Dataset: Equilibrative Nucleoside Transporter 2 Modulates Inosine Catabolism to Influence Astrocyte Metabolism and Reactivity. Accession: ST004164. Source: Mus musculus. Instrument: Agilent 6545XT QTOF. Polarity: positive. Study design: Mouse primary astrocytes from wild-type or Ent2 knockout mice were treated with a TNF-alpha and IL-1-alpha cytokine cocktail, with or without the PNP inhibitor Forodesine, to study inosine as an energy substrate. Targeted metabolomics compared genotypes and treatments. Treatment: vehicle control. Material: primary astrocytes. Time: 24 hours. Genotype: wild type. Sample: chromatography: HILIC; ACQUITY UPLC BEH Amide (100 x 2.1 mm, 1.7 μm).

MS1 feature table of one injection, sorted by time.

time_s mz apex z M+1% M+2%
636 138.951 2.6e2 - - -
638 142.142 2.9e2 - - -
641 79.054 4.1e2 - - -
642 111.044 3.1e2 - - -
642 139.075 3.4e2 - - -
642 138.951 3.3e2 - - -
643 124.077 3.5e2 - - -
643 137.097 3.8e2 - - -
643 182.081 3.2e2 - - -
644 125.071 2.9e2 - - -
644 128.126 3.0e2 - - -
646 152.070 2.8e2 - - -
646 128.070 3.4e2 - - -
646 136.062 3.1e2 - - -
647 203.222 4.7e2 - - -
647 447.343 2.5e2 - - -
648 183.101 2.6e2 - - -
648 212.094 5.8e2 - - -
649 109.064 4.5e2 - - -
649 155.070 3.4e2 - - -
650 182.081 2.5e2 - - -
650 123.116 3.0e2 - - -
652 111.080 5.7e2 - - -
653 128.126 2.6e2 - - -
653 447.343 2.4e2 - - -
654 235.060 5.8e2 - - -
655 138.950 3.3e2 - - -
655 196.168 2.7e2 - - -
656 139.075 3.9e2 - - -
657 130.159 4.6e2 - - -
657 128.070 2.9e2 - - -
658 100.075 3.6e2 - - -
659 125.071 3.3e2 - - -
660 127.074 3.5e2 - - -
660 122.096 2.7e2 - - -
661 413.264 3.4e2 - - -
661 202.105 2.2e2 - - -
661 93.070 6.2e2 - - -
661 83.050 3.2e2 - - -
661 184.073 3.1e2 - - -
661 128.125 2.9e2 - - -
661 182.081 2.5e2 - - -
662 205.034 4.5e2 - - -
662 140.126 2.9e2 - - -
664 112.076 3.0e2 - - -
665 251.982 2.7e2 - - -
666 128.070 3.8e2 - - -
667 130.141 2.7e2 - - -
668 79.054 3.8e2 - - -
668 153.091 3.6e2 - - -
668 125.071 3.1e2 - - -
668 223.045 2.7e2 - - -
669 182.080 3.1e2 - - -
670 111.080 4.9e2 - - -
670 196.168 3.1e2 - - -
670 438.099 2.9e2 - - -
671 138.951 3.6e2 - - -
671 55.054 4.1e2 - - -
672 136.062 3.1e2 - - -
672 320.873 2.7e2 - - -
674 109.064 4.6e2 - - -
674 100.076 3.3e2 - - -
674 251.981 2.7e2 - - -
675 137.096 3.5e2 - - -
675 152.070 3.2e2 - - -
678 119.087 2.7e2 - - -
678 104.071 1.5e3 - - -
678 84.045 4.0e2 - - -
678 116.070 2.5e2 - - -
683 109.064 4.4e2 - - -
684 143.154 3.7e2 - - -
684 391.284 3.6e2 - - -
685 421.328 6.9e2 - - -
685 449.358 4.8e2 - - -
685 304.898 7.5e2 - - -
685 619.180 3.8e2 - - -
685 124.076 3.7e2 - - -
686 155.107 2.7e2 - - -
686 149.023 8.1e2 - - -
686 399.346 6.5e2 - - -
687 425.361 5.6e2 - - -
687 84.045 3.0e2 - - -
688 152.070 3.1e2 - - -
688 447.343 6.1e2 - - -
688 121.064 3.0e2 - - -
688 85.065 3.0e2 - - -
689 413.265 4.4e2 - - -
689 116.071 2.6e2 - - -
690 427.376 5.7e2 - - -
690 119.087 3.2e2 - - -
690 237.195 2.6e2 - - -
690 463.316 3.7e2 - - -
690 107.086 3.1e2 - - -
691 79.054 3.8e2 - - -
691 83.050 2.9e2 - - -
692 111.080 5.3e2 - - -
692 438.099 4.6e2 - - -
693 183.101 3.4e2 - - -
694 155.069 4.7e2 - - -
695 85.065 2.4e2 - - -
695 84.045 3.2e2 - - -
696 195.138 3.1e2 - - -
696 437.096 1.5e3 - - -
696 111.044 3.8e2 - - -
696 140.126 2.8e2 - - -
697 128.070 3.3e2 - - -
697 137.097 4.0e2 - - -
698 152.070 3.5e2 - - -
699 107.086 3.1e2 - - -
700 109.064 5.4e2 - - -
700 123.116 3.6e2 - - -
700 663.451 3.9e2 - - -
701 680.477 5.0e2 - - -
701 55.054 4.3e2 - - -
701 143.154 3.0e2 - - -
702 436.112 4.6e2 - - -
702 70.065 3.9e2 - - -
702 119.086 3.5e2 - - -
704 125.071 4.2e2 - - -
705 122.096 3.9e2 - - -
706 83.050 3.2e2 - - -
706 107.086 3.4e2 - - -
707 84.045 2.4e2 - - -
708 119.087 2.9e2 - - -
708 237.195 3.8e2 - - -
709 157.169 3.0e2 - - -
710 141.091 3.3e2 - - -
710 128.070 2.7e2 - - -
711 129.101 3.7e2 - - -
712 112.095 2.8e2 - - -
712 123.055 3.0e2 - - -
713 79.054 3.1e2 - - -
713 55.054 3.4e2 - - -
714 124.086 2.8e2 - - -
714 124.076 3.9e2 - - -
715 438.099 3.3e2 - - -
716 137.096 4.2e2 - - -
717 758.218 5.9e2 1 54 -
719 320.873 3.8e2 - - -
720 181.123 2.5e2 - - -
721 55.054 4.6e2 - - -
721 79.054 3.3e2 - - -
721 112.095 3.3e2 - - -
723 111.044 2.8e2 - - -
723 393.287 3.0e2 - - -
724 132.076 2.5e2 - - -
725 203.222 3.1e2 - - -
725 123.055 2.9e2 - - -
726 122.096 4.6e2 - - -
727 83.050 3.4e2 - - -
729 142.122 3.1e2 - - -
729 152.070 2.6e2 - - -
730 139.094 2.6e2 - - -
730 157.169 3.2e2 - - -
731 111.080 5.2e2 - - -
731 79.054 3.6e2 - - -
731 393.286 2.8e2 - - -
731 329.156 2.8e2 - - -
731 83.050 3.6e2 - - -
731 124.085 3.1e2 - - -
732 117.110 2.6e2 - - -
734 113.045 3.5e2 - - -
734 225.131 3.0e2 - - -
735 438.099 2.9e2 - - -
735 137.096 3.8e2 - - -
737 132.076 3.0e2 - - -
738 107.086 4.7e2 - - -
739 250.986 5.4e2 - - -
739 142.122 3.2e2 - - -
740 85.065 4.5e2 - - -
741 96.080 4.8e2 - - -
743 329.157 3.6e2 - - -
744 125.096 3.4e2 - - -
744 463.316 3.3e2 - - -
744 391.283 4.4e2 - - -
745 108.044 4.6e2 - - -
745 117.110 3.2e2 - - -
746 157.169 3.9e2 - - -
746 123.054 3.5e2 - - -
746 288.288 3.4e2 - - -
746 211.133 2.8e2 - - -
747 449.358 4.2e2 - - -
747 128.070 3.1e2 - - -
747 193.121 3.2e2 - - -
748 115.076 7.8e2 - - -
748 83.085 2.8e2 - - -
749 112.095 3.3e2 - - -
749 109.101 6.4e2 - - -
750 121.101 6.5e2 - - -
750 165.090 3.5e2 - - -
750 101.060 7.0e2 - - -
750 155.107 4.1e2 - - -
750 211.133 3.3e2 - - -
751 251.982 7.2e2 - - -
751 83.049 4.3e2 - - -
752 95.086 8.7e2 - - -
752 183.101 4.8e2 - - -
752 239.127 2.7e2 - - -
753 139.075 6.0e2 - - -
754 139.050 6.3e2 - - -
